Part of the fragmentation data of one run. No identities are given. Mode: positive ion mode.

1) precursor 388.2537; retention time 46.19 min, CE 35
{371.211/100  372.196/14}

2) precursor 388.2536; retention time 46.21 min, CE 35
{371.188/100  372.154/14}

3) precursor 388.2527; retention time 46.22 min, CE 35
{371.163/100  372.263/15}

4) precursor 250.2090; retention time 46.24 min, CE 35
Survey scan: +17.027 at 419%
{172.987/100  115.003/32  117.106/11  174.103/10  175.015/7  100.993/6  231.066/4  133.111/1  232.143/1  118.129/1  135.165/1}

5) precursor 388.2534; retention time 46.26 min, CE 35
{371.177/100  372.194/13}

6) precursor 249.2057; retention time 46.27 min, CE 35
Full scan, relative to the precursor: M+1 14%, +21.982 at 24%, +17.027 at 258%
{173.038/100  114.978/33  174.146/10  117.056/9  175.107/5  230.981/4  116.097/3  133.032/2  191.076/1}

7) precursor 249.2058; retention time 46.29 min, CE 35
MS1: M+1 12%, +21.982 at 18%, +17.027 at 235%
{172.992/100  114.993/31  117.101/12  174.032/9  174.945/7  230.960/4  115.995/2  133.174/1  190.981/1}

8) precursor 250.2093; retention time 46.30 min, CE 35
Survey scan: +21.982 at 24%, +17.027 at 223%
{172.990/100  114.995/29  117.105/11  174.032/8  175.023/7  101.085/6  230.914/4  116.014/2  133.045/2  191.137/1}

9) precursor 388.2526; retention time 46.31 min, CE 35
{371.164/100  372.216/13}

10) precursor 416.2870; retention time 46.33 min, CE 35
{371.174/100  372.146/18  177.042/3  353.025/2  133.021/2  397.987/2  283.186/2  265.080/2  220.953/1  327.336/1}

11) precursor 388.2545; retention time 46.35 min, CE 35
{371.185/100  372.173/14}

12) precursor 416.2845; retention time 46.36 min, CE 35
{371.175/100  372.103/16  177.076/3  353.179/2  398.050/2  392.957/2  283.099/2  265.121/2  369.158/1  399.167/1  221.087/1  375.179/1  327.267/1}

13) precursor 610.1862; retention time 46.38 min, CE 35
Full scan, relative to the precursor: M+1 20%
{355.050/100  356.195/24  267.006/18  281.097/11  268.045/8  371.006/5  221.194/4  284.908/4  591.079/3  250.915/2  265.052/2  415.183/2  576.819/2  338.963/2}

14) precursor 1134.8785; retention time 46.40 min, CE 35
{429.996/100  1087.707/99  1020.492/93  1088.528/87  1071.538/83  979.598/83  998.578/73  1034.225/60  1040.577/53  990.701/48  1074.273/45  1102.482/41  765.561/40  1041.670/38}

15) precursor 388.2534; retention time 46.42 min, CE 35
{371.146/100  372.290/13}

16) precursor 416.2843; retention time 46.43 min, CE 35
{371.186/100  372.223/16  177.115/3  353.119/3  133.114/2  369.011/2  399.064/1  265.005/1  283.230/1  327.330/1  220.974/1}

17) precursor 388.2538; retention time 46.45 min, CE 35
{371.183/100  372.177/11}

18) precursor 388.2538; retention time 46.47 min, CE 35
{371.213/100  372.271/13}

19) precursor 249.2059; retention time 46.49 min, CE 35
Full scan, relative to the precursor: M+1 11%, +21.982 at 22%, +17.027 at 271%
{173.011/100  114.984/33  117.029/12  174.035/9  101.099/6  175.086/6  231.098/5  132.976/2  191.158/1}

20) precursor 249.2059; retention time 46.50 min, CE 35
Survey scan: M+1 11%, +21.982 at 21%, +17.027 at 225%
{173.053/100  115.055/31  174.057/8  175.022/6  231.151/5  133.058/1  134.926/1}

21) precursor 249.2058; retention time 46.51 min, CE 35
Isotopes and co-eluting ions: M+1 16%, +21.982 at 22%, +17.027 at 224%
{173.039/100  114.959/29  117.121/12  174.052/9  175.049/7  101.004/5  230.982/4  133.057/1  191.111/1}

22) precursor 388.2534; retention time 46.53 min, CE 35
{371.154/100  372.227/15}

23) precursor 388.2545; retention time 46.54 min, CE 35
{371.190/100  372.193/14}

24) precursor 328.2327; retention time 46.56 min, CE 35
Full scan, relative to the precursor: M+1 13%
{283.133/100  284.179/12  285.273/2}

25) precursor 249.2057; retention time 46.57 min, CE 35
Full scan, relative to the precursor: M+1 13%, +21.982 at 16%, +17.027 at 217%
{173.019/100  114.980/35  117.121/11  174.110/11  175.035/7  101.013/6  230.958/6  191.156/2  133.149/1}

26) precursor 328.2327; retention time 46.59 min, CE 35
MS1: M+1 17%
{283.115/100  284.111/13  285.144/2}

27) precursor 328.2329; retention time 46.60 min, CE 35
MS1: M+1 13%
{283.102/100  284.124/13  285.234/2}

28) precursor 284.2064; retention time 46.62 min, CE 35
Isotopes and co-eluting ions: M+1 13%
{239.100/100  240.090/11  241.151/1}

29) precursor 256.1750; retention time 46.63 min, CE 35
{239.072/100  215.017/4  240.260/3  213.141/1}

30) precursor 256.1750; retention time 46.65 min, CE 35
{239.166/100  214.989/4  213.158/1  210.097/1}

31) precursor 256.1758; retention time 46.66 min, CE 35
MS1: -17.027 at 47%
{239.129/100  214.989/3}

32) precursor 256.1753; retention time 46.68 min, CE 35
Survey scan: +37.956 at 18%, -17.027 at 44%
{239.103/100  214.982/3  240.191/1  213.180/1}

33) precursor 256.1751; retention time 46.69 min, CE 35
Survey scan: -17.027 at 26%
{239.083/100  214.884/4  240.215/2}

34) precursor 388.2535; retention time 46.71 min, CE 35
{371.147/100  372.263/12}

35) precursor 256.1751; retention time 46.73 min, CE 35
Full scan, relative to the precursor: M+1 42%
{239.093/100  214.971/4}

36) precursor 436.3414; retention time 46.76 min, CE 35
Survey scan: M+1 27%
{390.900/100  149.039/4  391.929/3  279.011/2  260.822/2}

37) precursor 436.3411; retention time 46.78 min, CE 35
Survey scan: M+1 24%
{390.920/100  392.051/4  149.060/3  278.940/2  389.050/1  260.220/1  260.904/1}

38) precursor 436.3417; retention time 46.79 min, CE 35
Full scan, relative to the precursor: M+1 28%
{390.982/100  392.063/3  149.137/2  278.860/2  260.721/1  288.837/1}

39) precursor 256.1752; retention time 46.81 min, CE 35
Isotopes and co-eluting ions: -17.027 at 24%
{239.124/100  214.943/4  240.177/2  213.099/1}

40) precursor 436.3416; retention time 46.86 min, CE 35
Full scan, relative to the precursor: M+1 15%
{390.962/100  390.300/7  391.900/5  149.098/4  278.895/3}

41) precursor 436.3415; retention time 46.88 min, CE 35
{390.982/100  391.976/4  149.121/3  279.091/2  260.785/1}

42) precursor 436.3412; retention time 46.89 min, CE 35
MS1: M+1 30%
{390.988/100  391.947/4  149.099/3  260.314/2  279.108/2}

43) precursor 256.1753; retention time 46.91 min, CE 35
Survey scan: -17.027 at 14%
{239.103/100  215.072/3}

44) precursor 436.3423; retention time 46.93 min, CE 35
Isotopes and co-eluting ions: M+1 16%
{390.999/100  390.375/13  391.985/3  149.080/3  279.066/2  260.760/2}

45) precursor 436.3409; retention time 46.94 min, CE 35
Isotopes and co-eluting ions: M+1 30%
{390.987/100  149.053/3  392.117/3  279.127/2  167.002/1}

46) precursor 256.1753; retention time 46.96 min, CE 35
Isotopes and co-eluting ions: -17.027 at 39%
{239.106/100  214.913/4  240.042/2  130.161/1}

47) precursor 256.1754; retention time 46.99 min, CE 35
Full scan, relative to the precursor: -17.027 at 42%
{239.116/100  214.966/4  240.174/1}

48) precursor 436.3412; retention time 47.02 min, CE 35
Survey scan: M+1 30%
{390.933/100  392.063/3  149.090/2  278.974/1  289.098/1  355.339/1}

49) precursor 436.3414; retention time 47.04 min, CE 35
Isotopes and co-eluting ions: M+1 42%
{391.052/100  390.447/19  392.032/5  149.108/3  278.951/2  260.269/1}

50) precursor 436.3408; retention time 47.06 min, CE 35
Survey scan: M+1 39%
{390.911/100  392.066/4  149.063/2  278.945/2}

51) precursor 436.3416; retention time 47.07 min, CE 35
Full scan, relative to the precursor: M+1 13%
{390.939/100  392.054/4  149.043/3  279.065/2}

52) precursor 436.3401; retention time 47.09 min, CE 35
{390.936/100  391.913/4  149.093/3  278.963/3}

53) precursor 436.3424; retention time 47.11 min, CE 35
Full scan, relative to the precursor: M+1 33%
{390.995/100  149.066/3  391.941/3  279.110/2}

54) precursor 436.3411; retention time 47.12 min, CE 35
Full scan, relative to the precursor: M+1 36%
{390.930/100  391.975/4  149.104/3  260.755/2}

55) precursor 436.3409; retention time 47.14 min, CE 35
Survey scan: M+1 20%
{391.020/100  390.384/9  149.035/4  392.034/4  278.929/3}

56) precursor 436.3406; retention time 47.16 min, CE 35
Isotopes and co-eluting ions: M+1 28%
{390.923/100  391.987/5  149.071/3  278.910/3}

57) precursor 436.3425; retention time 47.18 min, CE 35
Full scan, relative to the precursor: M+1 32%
{390.912/100  391.908/4  149.163/4  278.920/2  259.830/1  260.716/1  167.100/1}

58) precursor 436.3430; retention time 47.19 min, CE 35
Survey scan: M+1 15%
{390.915/100  392.074/4  149.085/3  278.963/1  288.965/1}

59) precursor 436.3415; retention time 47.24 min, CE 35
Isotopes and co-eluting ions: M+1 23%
{390.950/100  392.041/5  149.126/2  279.149/2}

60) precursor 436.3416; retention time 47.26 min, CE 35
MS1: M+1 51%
{390.915/100  149.003/3  391.977/3  279.010/2}

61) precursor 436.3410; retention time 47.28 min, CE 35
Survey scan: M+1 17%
{390.938/100  392.069/4  149.016/2  279.086/2  260.865/1  260.205/1  288.939/1}

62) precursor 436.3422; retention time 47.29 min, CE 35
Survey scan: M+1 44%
{391.014/100  390.348/13  392.063/5  149.119/4  279.062/2  260.905/2  260.170/1}

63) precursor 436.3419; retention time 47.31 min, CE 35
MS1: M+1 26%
{390.939/100  391.884/3  149.084/3  279.040/2}

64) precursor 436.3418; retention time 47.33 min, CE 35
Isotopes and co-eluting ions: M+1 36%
{390.906/100  391.906/3  148.981/3  279.035/2  260.314/1  288.962/1}

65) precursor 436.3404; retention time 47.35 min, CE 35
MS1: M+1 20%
{390.941/100  392.026/2  149.127/2  278.994/2  260.161/1}

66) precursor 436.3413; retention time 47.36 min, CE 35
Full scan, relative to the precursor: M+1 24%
{390.909/100  391.894/5  149.115/3  278.853/2}

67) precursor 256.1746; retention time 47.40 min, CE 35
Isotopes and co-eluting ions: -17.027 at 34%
{239.076/100  215.022/4  240.252/1}

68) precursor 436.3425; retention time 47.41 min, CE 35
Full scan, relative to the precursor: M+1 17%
{390.890/100  391.953/7  149.152/3  278.881/2  289.050/1}

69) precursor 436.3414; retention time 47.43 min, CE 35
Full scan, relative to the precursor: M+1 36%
{390.921/100  392.111/4  149.148/3  278.858/2}

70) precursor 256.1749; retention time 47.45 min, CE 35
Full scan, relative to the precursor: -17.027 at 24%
{239.087/100  214.947/3}

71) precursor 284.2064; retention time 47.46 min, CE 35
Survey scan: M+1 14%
{239.120/100  240.102/12  241.158/2}

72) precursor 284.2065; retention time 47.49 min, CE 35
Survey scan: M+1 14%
{239.144/100  240.104/11  241.239/1}

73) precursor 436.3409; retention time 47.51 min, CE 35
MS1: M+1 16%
{390.961/100  392.070/3  149.081/3  279.089/2  288.976/1}

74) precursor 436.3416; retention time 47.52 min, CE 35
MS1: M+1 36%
{390.907/100  392.009/5  149.086/2  278.941/2}

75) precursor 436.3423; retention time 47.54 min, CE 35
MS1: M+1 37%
{390.967/100  392.078/4  149.170/4  278.979/2  288.977/1}

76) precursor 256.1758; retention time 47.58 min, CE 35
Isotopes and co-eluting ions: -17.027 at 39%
{239.106/100  214.971/4}

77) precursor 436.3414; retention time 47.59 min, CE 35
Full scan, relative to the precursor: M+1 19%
{390.964/100  392.011/4  149.096/3  279.032/2  260.767/2  389.680/1}

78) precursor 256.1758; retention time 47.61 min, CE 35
{239.096/100  214.939/3}

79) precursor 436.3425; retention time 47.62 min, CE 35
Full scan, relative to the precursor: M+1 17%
{390.962/100  391.954/5  149.153/3  278.965/3  260.744/1}

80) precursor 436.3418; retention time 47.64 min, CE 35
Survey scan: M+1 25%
{391.012/100  392.071/5  149.044/3  279.109/2  389.900/2  259.760/1}

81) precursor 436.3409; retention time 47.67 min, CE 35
{390.954/100  392.083/4  149.172/3  278.958/2  418.448/1}

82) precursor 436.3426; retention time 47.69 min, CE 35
{390.960/100  391.956/3  149.126/3  279.138/2}

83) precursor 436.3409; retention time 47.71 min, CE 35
{390.920/100  392.028/4  149.083/3  278.997/2}

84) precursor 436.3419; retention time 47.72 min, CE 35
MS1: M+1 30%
{390.941/100  390.288/6  392.025/4  149.101/3  279.010/2  289.064/1}

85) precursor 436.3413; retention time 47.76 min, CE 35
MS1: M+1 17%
{390.923/100  391.916/4  149.008/3  279.043/2  260.907/1  260.231/1}

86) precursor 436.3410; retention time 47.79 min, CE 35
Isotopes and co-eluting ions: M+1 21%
{390.961/100  392.079/4  149.164/2  278.989/2}

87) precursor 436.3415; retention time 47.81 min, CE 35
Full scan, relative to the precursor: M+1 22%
{390.921/100  149.047/4  392.037/4  278.907/3}

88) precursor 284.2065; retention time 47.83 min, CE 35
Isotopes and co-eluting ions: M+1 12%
{239.147/100  240.108/11  241.176/1}

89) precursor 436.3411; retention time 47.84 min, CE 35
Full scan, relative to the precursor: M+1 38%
{390.963/100  391.914/4  149.174/3  278.966/2}

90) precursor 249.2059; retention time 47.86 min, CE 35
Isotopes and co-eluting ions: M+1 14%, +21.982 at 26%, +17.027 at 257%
{173.079/100  114.989/36  117.115/13  174.092/10  175.075/9  101.107/6  231.048/5  133.102/2  191.120/2  115.981/2  135.181/1  204.922/1}

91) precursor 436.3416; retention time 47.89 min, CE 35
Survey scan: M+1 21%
{391.001/100  392.066/4  149.079/3  279.091/2  260.288/2}

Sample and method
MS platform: LTQ-FT (Thermo Fisher Scientific)
This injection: a blank or control run
Project: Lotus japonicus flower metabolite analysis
